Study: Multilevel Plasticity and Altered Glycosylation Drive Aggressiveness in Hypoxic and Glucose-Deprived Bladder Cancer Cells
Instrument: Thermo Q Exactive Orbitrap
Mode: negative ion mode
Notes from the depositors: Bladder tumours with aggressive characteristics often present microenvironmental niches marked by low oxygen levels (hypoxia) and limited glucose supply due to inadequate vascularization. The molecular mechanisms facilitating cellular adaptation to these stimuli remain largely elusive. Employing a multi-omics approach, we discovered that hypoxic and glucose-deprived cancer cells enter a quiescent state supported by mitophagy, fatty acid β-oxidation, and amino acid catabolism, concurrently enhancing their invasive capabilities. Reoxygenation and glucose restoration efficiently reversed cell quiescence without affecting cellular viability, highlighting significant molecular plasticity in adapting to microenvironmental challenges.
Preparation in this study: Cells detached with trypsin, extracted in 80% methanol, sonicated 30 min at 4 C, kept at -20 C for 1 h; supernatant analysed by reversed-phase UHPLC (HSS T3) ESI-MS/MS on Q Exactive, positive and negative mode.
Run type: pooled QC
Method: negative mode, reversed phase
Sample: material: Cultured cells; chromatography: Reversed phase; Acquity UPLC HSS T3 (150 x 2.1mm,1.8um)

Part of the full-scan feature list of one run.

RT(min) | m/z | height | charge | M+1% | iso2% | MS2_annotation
10.93 | 135.894 | 1.8e6 | - | - | - |
10.93 | 155.874 | 1.7e6 | - | - | - |
10.97 | 914.538 | 5.5e5 | 1 | 49 | 17 |
11.00 | 887.519 | 1.6e6 | 1 | 50 | 41 |
11.02 | 116.928 | 1.1e7 | - | - | - |
11.02 | 144.991 | 4.4e6 | - | - | - |
11.02 | 158.975 | 3.1e6 | - | - | - |
11.02 | 161.913 | 2.9e6 | - | - | - |
11.02 | 255.234 | 2.2e6 | 1 | 16 | - |
11.04 | 136.891 | 7.0e6 | - | - | - |
11.06 | 134.894 | 2.1e7 | - | - | - |
11.06 | 162.913 | 3.4e5 | 1 | 13 | - |
11.08 | 161.913 | 2.9e6 | - | - | - |
11.11 | 144.991 | 4.8e6 | - | - | - |
11.11 | 296.982 | 8.5e5 | - | - | - |
11.11 | 113.988 | 3.6e5 | - | - | - |
11.13 | 132.899 | 1.1e6 | - | - | - |
11.15 | 135.894 | 2.3e6 | 1 | 7 | 33 |
11.19 | 281.249 | 7.7e5 | 1 | 20 | - |
11.19 | 328.989 | 4.7e5 | - | - | - |
11.21 | 112.985 | 1.6e7 | - | - | - |
11.24 | 142.923 | 9.0e5 | - | - | - |
11.28 | 134.885 | 3.8e5 | - | - | - |
11.30 | 118.004 | 3.4e6 | - | - | - |
11.30 | 822.573 | 3.8e5 | - | - | - |
11.32 | 141.923 | 8.7e6 | - | - | - |
11.32 | 146.965 | 6.7e6 | - | - | - |
11.32 | 134.902 | 4.2e5 | - | - | - |
11.34 | 146.010 | 2.1e7 | - | - | - |
11.34 | 82.953 | 8.9e5 | - | - | - |
11.34 | 167.931 | 3.8e5 | - | - | - |
11.34 | 793.538 | 3.5e5 | - | - | - |
11.37 | 130.991 | 2.1e6 | - | - | - |
11.39 | 144.991 | 4.9e6 | - | - | - |
11.39 | 145.999 | 5.7e5 | - | - | - |
11.39 | 112.978 | 3.8e5 | - | - | - |
11.41 | 226.998 | 5.7e5 | 1 | 7 | - |
11.41 | 112.991 | 3.6e5 | - | - | - |
11.43 | 146.010 | 2.3e7 | - | - | - |
11.43 | 141.923 | 9.7e6 | - | - | - |
11.43 | 821.569 | 7.9e5 | - | - | - |
11.48 | 146.000 | 5.0e5 | - | - | - |
11.50 | 162.005 | 2.0e6 | - | - | - |
11.50 | 142.923 | 1.2e6 | - | - | - |
11.56 | 153.992 | 1.8e6 | - | - | - |
11.56 | 126.928 | 8.7e5 | - | - | - |
11.58 | 141.923 | 1.4e7 | - | - | - |
11.63 | 146.010 | 4.4e7 | - | - | - |
11.63 | 144.991 | 5.2e6 | - | - | - |
11.63 | 139.006 | 3.0e6 | - | - | - |
11.63 | 135.970 | 1.8e6 | 1 | 3 | 5 |
11.63 | 112.998 | 4.4e5 | - | - | - |
11.67 | 118.004 | 9.2e6 | 1 | 6 | - |
11.67 | 109.999 | 3.6e6 | 1 | 4 | - |
11.67 | 109.003 | 2.3e6 | - | - | - |
11.67 | 105.959 | 2.1e6 | - | - | - |
11.67 | 185.021 | 1.6e6 | 1 | 7 | 3 |
11.67 | 185.982 | 9.7e5 | - | - | - |
11.67 | 90.009 | 7.6e5 | - | - | - |
11.67 | 107.024 | 7.1e5 | - | - | - |
11.67 | 236.980 | 6.5e5 | - | - | - |
11.67 | 133.999 | 4.2e5 | - | - | - |
11.67 | 162.982 | 3.5e5 | - | - | - |
11.69 | 146.010 | 6.1e7 | 1 | 6 | - |
11.69 | 141.923 | 2.0e7 | 1 | 1 | 3 |
11.69 | 118.015 | 2.0e7 | 1 | 5 | - |
11.69 | 248.974 | 1.9e7 | 1 | 2 | - |
11.69 | 125.928 | 1.1e7 | 1 | 1 | 3 |
11.69 | 146.965 | 5.3e6 | - | - | - |
11.69 | 94.004 | 4.0e6 | 1 | 3 | - |
11.69 | 162.005 | 3.2e6 | 1 | 9 | - |
11.69 | 153.992 | 2.9e6 | 1 | 4 | - |
11.69 | 121.999 | 2.4e6 | 1 | 5 | - |
11.69 | 142.923 | 2.3e6 | 1 | 7 | - |
11.69 | 99.925 | 2.2e6 | - | - | - |
11.69 | 149.994 | 1.3e6 | 1 | 7 | - |
11.69 | 93.008 | 1.3e6 | 1 | 5 | 10 |
11.69 | 157.918 | 1.3e6 | - | - | - |
11.69 | 126.928 | 1.3e6 | 1 | 6 | - |
11.69 | 147.007 | 1.1e6 | 1 | 6 | - |
11.69 | 139.929 | 1.0e6 | - | - | - |
11.69 | 109.933 | 9.7e5 | - | - | - |
11.69 | 286.977 | 9.4e5 | 1 | 9 | - |
11.69 | 137.010 | 8.4e5 | - | - | - |
11.69 | 105.919 | 5.8e5 | - | - | - |
11.69 | 121.003 | 5.7e5 | - | - | - |
11.69 | 192.883 | 5.5e5 | - | - | - |
11.69 | 149.976 | 5.2e5 | - | - | - |
11.69 | 145.015 | 5.1e5 | - | - | - |
11.69 | 136.998 | 5.0e5 | - | - | - |
11.69 | 117.020 | 5.0e5 | - | - | - |
11.69 | 222.856 | 3.9e5 | - | - | - |
11.69 | 224.856 | 3.7e5 | - | - | - |
11.69 | 236.097 | 3.7e5 | - | - | - |
11.69 | 123.019 | 3.7e5 | - | - | - |
11.69 | 119.012 | 3.6e5 | - | - | - |
11.69 | 132.020 | 3.4e5 | - | - | - |
11.71 | 178.880 | 3.3e6 | - | - | - |
11.71 | 156.963 | 1.3e6 | - | - | - |
11.71 | 169.015 | 9.0e5 | 1 | 6 | - |
11.71 | 170.022 | 8.9e5 | - | - | - |
11.71 | 227.083 | 8.3e5 | - | - | - |
11.71 | 123.934 | 5.6e5 | - | - | - |
11.71 | 251.096 | 5.5e5 | - | - | - |
11.71 | 160.002 | 4.4e5 | - | - | - |
11.71 | 100.925 | 4.0e5 | - | - | - |
11.71 | 126.904 | 3.9e5 | - | - | - |
11.71 | 209.085 | 3.4e5 | - | - | - |
11.74 | 309.175 | 1.4e6 | 1 | 16 | - |
11.78 | 351.186 | 5.6e5 | 1 | 18 | - |
11.80 | 311.170 | 2.8e6 | - | - | - | C17H27O3S-
11.80 | 218.965 | 8.1e5 | - | - | - |
11.89 | 134.894 | 1.5e7 | - | - | - |
11.89 | 136.891 | 5.1e6 | - | - | - |
11.91 | 116.928 | 1.2e7 | - | - | - |
11.91 | 115.920 | 6.1e6 | 1 | 1 | 22 |
11.91 | 158.975 | 3.8e6 | 1 | 3 | 3 |
11.91 | 100.933 | 5.4e5 | - | - | - |
11.91 | 114.933 | 5.3e5 | - | - | - |
11.91 | 312.173 | 5.2e5 | - | - | - |
11.91 | 159.975 | 4.6e5 | - | - | - |
11.91 | 132.923 | 3.5e5 | - | - | - |
11.93 | 265.149 | 5.2e6 | 1 | 13 | 4 |
11.93 | 175.873 | 1.7e6 | - | - | - |
11.93 | 144.923 | 3.6e5 | - | - | - |
11.95 | 297.154 | 6.6e5 | 1 | 24 | - |
11.95 | 353.202 | 5.4e5 | 1 | 16 | - |
12.02 | 293.180 | 2.8e6 | 1 | 14 | 4 |
12.04 | 325.185 | 3.0e6 | 1 | 19 | 4 |
12.17 | 146.965 | 4.6e6 | - | - | - |
12.26 | 144.991 | 4.8e6 | - | - | - |
12.28 | 148.906 | 4.2e5 | - | - | - |
12.30 | 79.956 | 3.5e6 | - | - | - |
12.33 | 142.923 | 6.8e5 | - | - | - |
12.35 | 134.894 | 9.4e6 | - | - | - |
12.35 | 283.265 | 9.3e6 | 1 | 19 | 2 |
12.35 | 141.923 | 5.7e6 | - | - | - |
12.35 | 146.965 | 5.3e6 | - | - | - |
12.37 | 339.201 | 2.5e6 | 1 | 21 | 2 |
12.41 | 148.906 | 4.3e5 | - | - | - |
12.44 | 175.873 | 3.6e6 | - | - | - |
12.46 | 337.207 | 5.3e5 | 1 | 17 | - |
12.55 | 599.503 | 1.2e6 | 1 | 36 | 9 |
12.57 | 118.004 | 2.0e6 | - | - | - |
12.70 | 178.880 | 2.0e6 | - | - | - |
12.72 | 148.906 | 4.8e5 | - | - | - |
12.77 | 144.991 | 6.4e6 | - | - | - |
12.79 | 143.901 | 1.7e7 | - | - | - |
12.79 | 79.956 | 8.2e6 | - | - | - |
12.79 | 175.873 | 7.9e6 | - | - | - |
12.79 | 135.944 | 3.9e6 | - | - | - |
12.85 | 485.284 | 9.2e5 | - | - | - |
12.92 | 79.956 | 6.5e6 | - | - | - |
12.96 | 175.873 | 7.2e6 | - | - | - |
12.96 | 118.015 | 5.1e6 | - | - | - |
12.96 | 125.928 | 3.1e6 | - | - | - |
12.96 | 256.839 | 2.3e6 | - | - | - |
12.96 | 95.916 | 1.7e6 | - | - | - |
12.96 | 177.869 | 1.5e6 | - | - | - |
12.96 | 176.881 | 5.8e5 | - | - | - |
12.96 | 258.835 | 5.2e5 | - | - | - |
12.98 | 146.010 | 1.0e7 | - | - | - |
12.98 | 79.956 | 7.7e6 | - | - | - |
12.98 | 144.991 | 7.0e6 | - | - | - |
12.98 | 135.944 | 5.6e6 | - | - | - |
12.98 | 141.923 | 5.0e6 | - | - | - |
12.98 | 145.897 | 2.4e6 | - | - | - |
12.98 | 169.904 | 8.3e5 | - | - | - |
12.98 | 112.936 | 8.2e5 | - | - | - |
12.98 | 288.811 | 5.9e5 | - | - | - |
12.98 | 201.877 | 4.8e5 | - | - | - |
12.98 | 111.946 | 3.8e5 | - | - | - |
13.01 | 148.906 | 4.9e5 | - | - | - |
13.07 | 143.901 | 2.1e7 | - | - | - |
13.07 | 224.866 | 1.1e7 | - | - | - |
13.07 | 79.956 | 9.4e6 | - | - | - |
13.07 | 175.873 | 7.7e6 | - | - | - |
13.07 | 137.940 | 2.5e6 | - | - | - |
13.07 | 144.909 | 1.9e6 | - | - | - |
13.07 | 144.900 | 5.1e5 | - | - | - |
13.07 | 81.952 | 4.5e5 | - | - | - |
13.07 | 112.954 | 4.4e5 | - | - | - |
13.07 | 342.765 | 4.1e5 | - | - | - |
13.07 | 492.222 | 4.1e5 | 2 | 49 | - |
13.11 | 226.862 | 1.9e6 | - | - | - |
13.14 | 134.894 | 6.3e6 | - | - | - |
13.14 | 141.923 | 5.0e6 | - | - | - |
13.14 | 491.720 | 6.9e5 | - | - | - |
13.14 | 246.849 | 3.7e5 | - | - | - |
13.14 | 504.728 | 3.6e5 | 1 | 28 | - |
13.16 | 148.906 | 4.7e5 | - | - | - |
13.16 | 597.487 | 3.4e5 | 1 | 38 | - |
13.18 | 146.010 | 9.8e6 | - | - | - |
13.25 | 144.991 | 7.2e6 | - | - | - |
13.25 | 146.965 | 3.8e6 | - | - | - |
13.33 | 144.991 | 8.5e6 | - | - | - |
13.36 | 146.010 | 1.0e7 | - | - | - |
13.36 | 111.929 | 1.7e6 | - | - | - |
13.36 | 192.894 | 1.5e6 | - | - | - |
13.40 | 522.324 | 4.2e5 | 1 | 38 | - |
13.42 | 180.033 | 3.6e5 | - | - | - |
13.44 | 134.894 | 5.8e6 | - | - | - |
13.44 | 141.923 | 4.8e6 | - | - | - |
13.44 | 160.911 | 1.7e6 | - | - | - |
13.44 | 83.024 | 6.6e5 | - | - | - |
13.49 | 146.965 | 4.7e6 | - | - | - |
13.51 | 146.010 | 9.8e6 | - | - | - |
13.51 | 144.991 | 8.7e6 | - | - | - |
13.51 | 135.944 | 3.8e6 | - | - | - |
13.51 | 158.911 | 1.9e6 | - | - | - |
13.51 | 139.006 | 1.9e6 | - | - | - |
13.58 | 148.906 | 5.8e5 | - | - | - |
13.58 | 164.021 | 4.2e5 | - | - | - |
13.69 | 187.013 | 5.5e5 | - | - | - |
13.71 | 158.911 | 1.7e6 | - | - | - |
13.73 | 123.030 | 9.8e5 | - | - | - |
13.75 | 146.965 | 5.1e6 | - | - | - |
13.78 | 144.991 | 8.7e6 | 1 | 3 | - |
13.78 | 143.901 | 2.9e6 | - | - | - |
13.80 | 134.894 | 6.0e6 | - | - | - |
13.84 | 160.911 | 1.6e6 | - | - | - |
13.89 | 144.991 | 8.4e6 | - | - | - |
13.89 | 135.944 | 3.5e6 | - | - | - |
13.98 | 144.991 | 8.8e6 | - | - | - |
13.98 | 135.944 | 4.1e6 | - | - | - |
14.02 | 134.894 | 5.7e6 | - | - | - |
14.02 | 146.965 | 5.0e6 | - | - | - |
14.02 | 146.908 | 1.6e6 | - | - | - |
14.18 | 135.944 | 4.7e6 | - | - | - |
14.20 | 146.010 | 9.6e6 | - | - | - |
14.20 | 124.991 | 7.0e5 | - | - | - |
14.29 | 134.894 | 6.1e6 | - | - | - |
14.31 | 135.944 | 4.9e6 | - | - | - |
14.31 | 158.911 | 1.9e6 | - | - | - |
14.31 | 160.911 | 1.8e6 | - | - | - |
14.46 | 118.015 | 4.5e6 | - | - | - |
14.49 | 146.965 | 4.9e6 | - | - | - |
14.51 | 146.908 | 1.7e6 | - | - | - |
14.58 | 135.944 | 5.0e6 | - | - | - |
14.58 | 885.553 | 1.4e6 | 1 | 47 | - |
14.60 | 134.894 | 5.6e6 | - | - | - |
14.62 | 158.911 | 1.9e6 | - | - | - |
14.73 | 830.595 | 3.5e5 | - | - | - |
14.75 | 146.010 | 9.1e6 | - | - | - |
14.75 | 143.901 | 2.7e6 | - | - | - |
14.75 | 158.911 | 2.0e6 | - | - | - |
14.75 | 160.911 | 1.9e6 | - | - | - |
14.78 | 857.522 | 1.3e6 | 1 | 54 | 24 |
14.78 | 169.877 | 4.5e5 | - | - | - |
14.87 | 135.944 | 4.3e6 | - | - | - |
14.87 | 141.923 | 4.0e6 | - | - | - |
14.87 | 160.911 | 1.8e6 | - | - | - |
14.91 | 134.894 | 5.5e6 | - | - | - |
14.93 | 146.965 | 4.7e6 | - | - | - |
14.96 | 146.908 | 1.5e6 | - | - | - |
15.07 | 160.911 | 1.8e6 | - | - | - |
15.07 | 167.877 | 5.3e5 | - | - | - |
15.11 | 146.908 | 1.6e6 | - | - | - |
15.13 | 146.965 | 5.2e6 | - | - | - |
15.18 | 134.894 | 7.7e6 | - | - | - |
15.22 | 141.923 | 4.1e6 | - | - | - |
15.29 | 146.965 | 9.8e6 | - | - | - |
15.29 | 135.944 | 3.0e6 | - | - | - |
15.29 | 125.928 | 2.7e6 | - | - | - |
15.29 | 158.975 | 2.6e6 | - | - | - |
15.29 | 199.058 | 1.5e6 | - | - | - |
15.29 | 883.538 | 1.5e6 | 1 | 55 | - | PI 38:5, C47H81O13P [M-H]-
15.29 | 154.036 | 7.9e5 | - | - | - |
15.29 | 137.986 | 4.8e5 | - | - | - |
15.29 | 887.566 | 4.7e5 | 1 | 42 | - |
15.31 | 134.894 | 1.2e7 | - | - | - |
15.31 | 169.834 | 6.7e5 | - | - | - |
15.31 | 167.836 | 5.7e5 | - | - | - |
15.38 | 172.039 | 6.4e5 | 1 | 9 | - |
15.40 | 118.015 | 4.1e6 | - | - | - |
15.47 | 135.944 | 3.2e6 | - | - | - |
15.47 | 158.975 | 2.8e6 | - | - | - |
15.47 | 143.901 | 2.2e6 | - | - | - |
15.47 | 158.911 | 2.1e6 | - | - | - |
15.47 | 160.911 | 1.9e6 | - | - | - |
15.47 | 601.518 | 1.1e6 | - | - | - |
15.49 | 804.579 | 8.9e5 | 1 | 58 | - | PC 34:1, C42H82NO8P [M+HCOO]-
15.51 | 112.985 | 7.9e7 | 1 | 2 | 3 |
15.51 | 146.908 | 2.9e7 | - | - | - |
15.51 | 148.906 | 1.2e7 | - | - | - |
15.51 | 114.935 | 6.1e6 | - | - | - |
15.51 | 178.880 | 4.1e6 | - | - | - |
15.51 | 116.934 | 3.4e6 | - | - | - |
15.51 | 129.975 | 3.4e6 | - | - | - |
15.51 | 190.884 | 7.2e5 | - | - | - |
15.51 | 136.026 | 7.1e5 | - | - | - |
15.51 | 236.044 | 4.7e5 | - | - | - |
15.51 | 108.019 | 4.3e5 | - | - | - |
15.53 | 174.956 | 1.4e8 | 1 | 3 | 1 |
15.53 | 158.978 | 3.1e7 | 1 | 2 | 14 |
15.53 | 242.944 | 2.8e7 | 1 | 5 | - |
15.53 | 304.915 | 2.8e7 | 1 | 5 | - |
15.53 | 288.937 | 1.5e7 | 1 | 15 | 14 |
15.53 | 372.903 | 1.1e7 | 1 | 7 | - |
15.53 | 440.890 | 9.6e6 | 1 | 6 | - |
15.53 | 123.901 | 9.6e6 | - | - | - |
15.53 | 146.961 | 9.4e6 | - | - | - |
15.53 | 508.878 | 5.4e6 | - | - | - |
15.53 | 257.920 | 5.2e6 | - | - | - |
15.53 | 155.874 | 4.5e6 | - | - | - |
15.53 | 125.899 | 4.4e6 | 1 | 13 | 27 |
15.53 | 356.925 | 4.4e6 | 1 | 16 | 12 |
15.53 | 502.861 | 4.3e6 | - | - | - |
15.53 | 303.913 | 4.3e6 | - | - | - |
15.53 | 570.849 | 4.2e6 | - | - | - |
15.53 | 159.979 | 3.4e6 | 1 | 16 | - |
15.53 | 178.949 | 3.4e6 | - | - | - |
15.53 | 424.913 | 3.2e6 | - | - | - |
15.53 | 272.960 | 3.1e6 | - | - | - |
15.53 | 109.051 | 2.6e6 | - | - | - |
15.53 | 130.983 | 2.5e6 | - | - | - |
15.53 | 157.872 | 2.4e6 | - | - | - |
15.53 | 455.866 | 2.3e6 | - | - | - |
15.53 | 486.883 | 2.1e6 | - | - | - |
15.53 | 638.836 | 2.0e6 | - | - | - |
15.53 | 418.896 | 1.8e6 | - | - | - |
15.53 | 180.879 | 1.8e6 | - | - | - |
15.53 | 492.900 | 1.7e6 | - | - | - |
15.53 | 554.871 | 1.7e6 | - | - | - |
15.53 | 248.901 | 1.4e6 | - | - | - |
15.53 | 523.853 | 1.4e6 | - | - | - |
15.53 | 89.940 | 1.3e6 | - | - | - |
15.53 | 342.765 | 1.2e6 | - | - | - |
15.53 | 171.139 | 1.2e6 | 1 | 12 | - |
15.53 | 308.908 | 1.2e6 | - | - | - |
15.53 | 622.859 | 1.1e6 | - | - | - |
15.53 | 706.824 | 9.7e5 | - | - | - |
15.53 | 175.951 | 9.7e5 | - | - | - |
15.53 | 182.068 | 9.6e5 | - | - | - |
15.53 | 310.793 | 9.4e5 | - | - | - |
15.53 | 244.964 | 9.2e5 | - | - | - |
15.53 | 118.965 | 9.2e5 | - | - | - |
15.53 | 188.972 | 9.0e5 | - | - | - |
15.53 | 136.062 | 8.7e5 | - | - | - |
15.53 | 255.234 | 8.7e5 | - | - | - |
15.53 | 180.912 | 7.9e5 | - | - | - |
15.53 | 316.888 | 7.5e5 | - | - | - |
15.53 | 653.812 | 7.2e5 | - | - | - |
15.53 | 246.849 | 7.0e5 | - | - | - |
15.53 | 592.838 | 6.6e5 | - | - | - |
15.53 | 439.888 | 6.5e5 | - | - | - |
15.53 | 246.937 | 6.4e5 | - | - | - |
15.53 | 179.903 | 6.0e5 | - | - | - |
15.53 | 591.841 | 5.8e5 | - | - | - |
15.53 | 159.869 | 5.7e5 | - | - | - |
15.53 | 246.805 | 5.7e5 | - | - | - |
15.53 | 130.965 | 5.6e5 | - | - | - |
15.53 | 91.938 | 5.5e5 | - | - | - |
15.53 | 199.850 | 5.4e5 | - | - | - |
15.53 | 138.019 | 4.8e5 | - | - | - |
15.53 | 161.948 | 4.7e5 | - | - | - |
15.53 | 159.916 | 4.7e5 | - | - | - |
15.53 | 223.799 | 3.7e5 | - | - | - |
15.53 | 201.850 | 3.4e5 | - | - | - |
15.53 | 164.947 | 3.4e5 | - | - | - |
15.55 | 189.931 | 1.6e7 | 1 | 3 | 2 |
15.55 | 320.887 | 1.2e7 | 1 | 5 | - |
15.55 | 319.890 | 1.1e7 | - | - | - |
15.55 | 145.941 | 1.1e7 | - | - | - |
15.55 | 307.868 | 5.4e6 | - | - | - |
15.55 | 388.875 | 4.0e6 | 1 | 7 | - |
15.55 | 387.878 | 3.8e6 | - | - | - |
15.55 | 335.863 | 3.0e6 | - | - | - |
15.55 | 276.915 | 2.8e6 | - | - | - |
15.55 | 96.959 | 2.8e6 | - | - | - |
15.55 | 456.863 | 2.4e6 | 1 | 12 | - |
15.55 | 334.866 | 2.3e6 | - | - | - |
15.55 | 143.107 | 2.3e6 | 1 | 9 | - |
15.55 | 121.912 | 1.8e6 | - | - | - |
15.55 | 101.951 | 1.7e6 | - | - | - |
15.55 | 450.846 | 1.6e6 | - | - | - |
15.55 | 518.833 | 1.6e6 | - | - | - |
15.55 | 306.870 | 1.6e6 | - | - | - |
15.55 | 585.824 | 1.4e6 | - | - | - |
15.55 | 102.922 | 1.2e6 | - | - | - |
15.55 | 524.851 | 1.2e6 | - | - | - |
15.55 | 465.821 | 9.8e5 | - | - | - |
15.55 | 533.809 | 9.0e5 | - | - | - |
15.55 | 360.880 | 8.6e5 | - | - | - |
15.55 | 292.892 | 8.0e5 | - | - | - |
15.55 | 490.839 | 7.2e5 | - | - | - |
15.55 | 206.951 | 6.9e5 | - | - | - |
15.55 | 100.903 | 6.2e5 | - | - | - |
15.55 | 206.922 | 5.7e5 | - | - | - |
15.55 | 278.821 | 5.1e5 | - | - | - |
15.55 | 558.827 | 5.0e5 | - | - | - |
15.55 | 428.868 | 5.0e5 | - | - | - |
15.55 | 601.797 | 4.9e5 | 1 | 59 | - |
15.55 | 375.855 | 4.8e5 | - | - | - |
15.55 | 208.948 | 4.4e5 | - | - | - |
15.55 | 464.824 | 4.4e5 | - | - | - |
15.55 | 263.878 | 4.2e5 | - | - | - |
15.55 | 180.923 | 4.2e5 | - | - | - |
15.55 | 532.812 | 4.1e5 | - | - | - |
15.55 | 136.871 | 4.0e5 | - | - | - |
